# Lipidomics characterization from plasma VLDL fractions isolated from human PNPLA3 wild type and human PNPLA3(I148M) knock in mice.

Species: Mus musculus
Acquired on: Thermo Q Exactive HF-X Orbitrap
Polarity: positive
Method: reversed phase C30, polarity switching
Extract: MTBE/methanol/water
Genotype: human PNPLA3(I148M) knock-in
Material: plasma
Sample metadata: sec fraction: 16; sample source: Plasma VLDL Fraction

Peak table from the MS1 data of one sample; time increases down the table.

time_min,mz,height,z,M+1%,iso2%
1.86,309.2422,2.4e5,-,-,-
1.86,326.2688,1.9e5,-,-,-
1.86,289.1537,1.7e5,-,-,-
1.86,265.2160,9.9e4,-,-,-
1.87,211.1098,2.8e5,-,-,-
1.87,311.2092,2.3e5,-,-,-
1.87,331.2250,1.6e5,-,-,-
1.87,273.2212,1.2e5,-,-,-
1.89,355.2353,2.8e5,-,-,-
1.89,330.1800,1.8e5,-,-,-
1.89,354.3002,1.5e5,-,-,-
1.89,385.3787,1.2e5,-,-,-
1.95,399.2506,4.1e5,1,23,-
1.95,316.3209,1.4e5,-,-,-
1.97,443.4208,1.5e5,1,33,-
1.98,383.2040,2.0e5,-,-,-
1.98,205.0861,1.2e5,-,-,-
2.00,302.3052,2.4e5,1,21,-
2.01,324.2168,3.4e5,1,24,-
2.01,620.4375,1.4e5,1,47,-
2.01,209.0810,1.3e5,-,-,-
2.03,342.1674,1.3e5,-,-,-
2.03,265.1433,1.2e5,-,-,-
2.03,300.2897,1.1e5,-,-,-
2.03,664.4640,9.4e4,-,-,-
2.07,576.4114,1.5e5,-,-,-
2.10,457.4176,1.1e5,-,-,-
2.10,273.1847,9.9e4,-,-,-
2.12,532.3849,2.0e5,1,35,-
2.12,528.4109,1.4e5,1,36,-
2.13,488.3583,1.8e5,-,-,-
2.15,444.3319,1.5e5,1,30,-
2.16,484.3845,2.2e5,1,25,-
2.16,242.2842,1.8e5,-,-,-
2.16,400.3060,9.8e4,-,-,-
2.18,440.3585,2.2e5,-,-,-
2.18,308.2793,1.6e5,-,-,-
2.19,258.2791,1.8e5,-,-,-
2.19,291.2528,1.1e5,-,-,-
2.21,501.4628,4.5e5,1,35,-
2.24,355.9342,3.4e5,-,-,-
2.24,396.3322,1.7e5,-,-,-
2.24,290.0746,9.6e4,-,-,-
2.25,343.3682,1.9e5,-,-,-
2.25,577.3849,1.6e5,-,-,-
2.25,247.2267,9.5e4,-,-,-
2.27,483.4330,1.2e5,-,-,-
2.30,269.2088,1.8e5,-,-,-
2.31,420.2595,1.1e5,-,-,-
2.33,448.2905,1.4e5,-,-,-
2.46,329.2106,2.1e5,1,26,-
2.46,369.3839,1.8e5,-,-,-
2.51,445.4365,4.6e5,1,31,-
2.54,429.4053,1.7e5,-,-,-
2.55,311.2189,2.0e5,-,-,-
2.55,306.2636,1.9e5,-,-,-
2.57,289.2373,1.7e5,-,-,-
2.57,482.3248,1.2e5,-,-,-
2.58,316.2846,1.3e5,-,-,-
2.63,458.3477,1.5e5,-,-,-
2.63,502.3742,1.1e5,-,-,-
2.70,338.3053,9.9e4,-,-,-
2.72,315.2295,3.8e5,1,19,-
2.72,266.2841,2.1e5,-,-,-
2.72,310.2739,1.3e5,-,-,-
2.72,455.4208,1.1e5,-,-,-
2.75,275.2369,2.1e5,-,-,-
2.76,573.9007,4.2e5,-,-,-
2.76,554.8698,4.0e5,-,-,-
2.78,228.2323,3.7e5,-,-,-
2.78,228.0076,2.3e5,-,-,-
2.78,226.1298,1.5e5,-,-,-
2.78,291.2315,1.1e5,-,-,-
2.78,290.1822,1.1e5,-,-,-
2.78,224.8260,1.1e5,-,-,-
2.78,243.0194,9.7e4,-,-,-
2.79,354.3367,4.7e5,-,-,-
2.79,371.2771,4.6e5,-,-,-
2.79,760.5799,3.9e5,1,42,-
2.79,298.2739,3.1e5,-,-,-
2.79,399.3086,2.9e5,-,-,-
2.79,305.1570,2.8e5,-,-,-
2.79,224.0118,2.7e5,-,-,-
2.79,374.3031,2.7e5,-,-,-
2.79,368.3159,1.9e5,-,-,-
2.79,223.9885,1.4e5,-,-,-
2.79,300.2897,1.3e5,-,-,-
2.79,455.3776,1.1e5,-,-,-
2.79,280.2637,1.1e5,-,-,-
2.79,211.1441,1.0e5,-,-,-
2.79,572.4637,1.0e5,-,-,-
2.79,339.3453,9.4e4,-,-,-
2.81,256.0867,2.0e5,-,-,-
2.85,284.3310,3.0e5,1,22,-
2.87,379.0137,4.1e5,-,-,-
2.93,256.0867,2.9e5,-,-,-
2.93,201.0083,2.6e5,-,-,-
2.93,286.0246,1.0e5,-,-,-
2.96,503.4784,3.7e5,1,32,-
2.97,286.3102,3.9e5,1,18,-
3.05,619.4444,2.2e5,1,40,-
3.06,485.4489,9.5e4,-,-,-
3.16,242.2842,2.7e5,1,18,-
3.19,312.3260,3.2e5,1,23,-
3.19,311.2555,1.7e5,-,-,-
3.21,485.4680,1.5e5,1,32,-
3.22,306.3002,9.5e4,-,-,-
3.24,261.1307,4.3e5,-,-,-
3.24,305.1570,3.1e5,-,-,-
3.24,201.0083,2.6e5,-,-,-
3.24,432.2805,2.0e5,-,-,-
3.34,226.0121,4.7e5,-,-,-
3.34,305.1570,4.7e5,-,-,-
3.34,298.2741,4.5e5,-,-,-
3.34,498.4004,4.0e5,-,-,-
3.34,344.2278,3.8e5,-,-,-
3.34,429.3189,3.6e5,-,-,-
3.34,224.0118,3.5e5,-,-,-
3.34,732.5473,3.4e5,1,52,-
3.34,388.2541,3.3e5,-,-,-
3.34,701.6195,3.3e5,1,59,-
3.34,541.4509,3.2e5,-,-,-
3.34,256.0867,3.1e5,-,-,-
3.34,432.2805,3.1e5,-,-,-
3.34,629.5034,3.0e5,-,-,-
3.34,399.3082,2.8e5,-,-,-
3.34,201.0084,2.5e5,-,-,-
3.34,203.1390,2.5e5,-,-,-
3.34,425.3666,2.4e5,-,-,-
3.34,379.0138,2.4e5,-,-,-
3.34,542.4268,2.2e5,-,-,-
3.34,776.5736,2.1e5,1,51,-
3.34,228.0076,2.1e5,-,-,-
3.34,476.3070,2.1e5,-,-,-
3.34,266.2228,2.0e5,-,-,-
3.34,496.3853,1.9e5,-,-,-
3.34,385.2926,1.9e5,-,-,-
3.34,370.3317,1.9e5,-,-,-
3.34,228.2686,1.8e5,-,-,-
3.34,528.4368,1.7e5,-,-,-
3.34,214.1550,1.7e5,-,-,-
3.34,520.3348,1.6e5,-,-,-
3.34,368.3160,1.6e5,-,-,-
3.34,586.4529,1.5e5,-,-,-
3.34,820.5989,1.5e5,-,-,-
3.34,455.3773,1.5e5,-,-,-
3.34,540.4113,1.5e5,-,-,-
3.34,283.2824,1.3e5,-,-,-
3.34,342.3003,1.1e5,-,-,-
3.34,202.2166,1.1e5,-,-,-
3.34,421.3520,1.1e5,-,-,-
3.34,225.1602,9.8e4,-,-,-
3.36,652.4187,3.8e5,1,38,-
3.36,360.3625,1.2e5,-,-,-
3.36,371.3996,1.1e5,-,-,-
3.37,551.3814,3.0e5,1,28,-
3.40,268.2998,4.6e5,1,21,-
3.40,676.5002,1.3e5,-,-,-
3.40,242.2478,1.3e5,-,-,-
3.44,632.4737,2.7e5,1,37,-
3.47,292.2844,1.0e5,-,-,-
3.48,297.2400,2.3e5,-,-,-
3.57,425.2873,4.5e5,1,24,-
3.57,420.3321,4.0e5,1,24,-
3.62,684.4453,2.8e5,1,38,-
3.66,637.3057,2.4e5,1,34,-
3.66,439.3415,2.2e5,1,35,-
3.66,461.3237,1.3e5,-,-,-
3.68,352.2845,1.4e5,-,-,-
3.69,440.3719,9.7e4,-,-,-
3.71,417.2974,4.2e5,1,26,-
3.72,395.3157,1.1e5,-,-,-
3.72,339.2522,1.1e5,-,-,-
3.82,354.4094,9.7e4,-,-,-
3.84,344.2279,4.4e5,-,-,-
3.84,261.0657,4.3e5,-,-,-
3.84,305.1570,3.9e5,-,-,-
3.84,228.0076,3.4e5,-,-,-
3.84,388.2541,3.2e5,-,-,-
3.84,432.2806,2.5e5,-,-,-
3.84,256.0869,2.5e5,-,-,-
3.84,201.0083,2.3e5,-,-,-
3.84,210.1603,1.7e5,-,-,-
3.84,415.3032,1.5e5,-,-,-
3.84,211.1442,1.5e5,-,-,-
3.84,564.3589,1.0e5,-,-,-
3.91,638.4301,1.2e5,-,-,-
4.23,368.4251,1.7e5,-,-,-
4.23,407.2556,1.3e5,-,-,-
4.24,299.2582,1.1e5,-,-,-
4.24,425.2667,1.1e5,-,-,-
4.26,447.2483,1.2e5,-,-,-
4.27,256.2634,1.1e5,-,-,-
4.33,261.1307,3.5e5,-,-,-
4.33,305.1571,2.5e5,-,-,-
4.33,266.2227,1.6e5,-,-,-
4.36,554.1764,1.8e5,1,54,38
4.36,371.1013,1.2e5,-,-,-
4.49,314.3416,2.9e5,1,23,-
4.51,382.3100,1.2e5,-,-,-
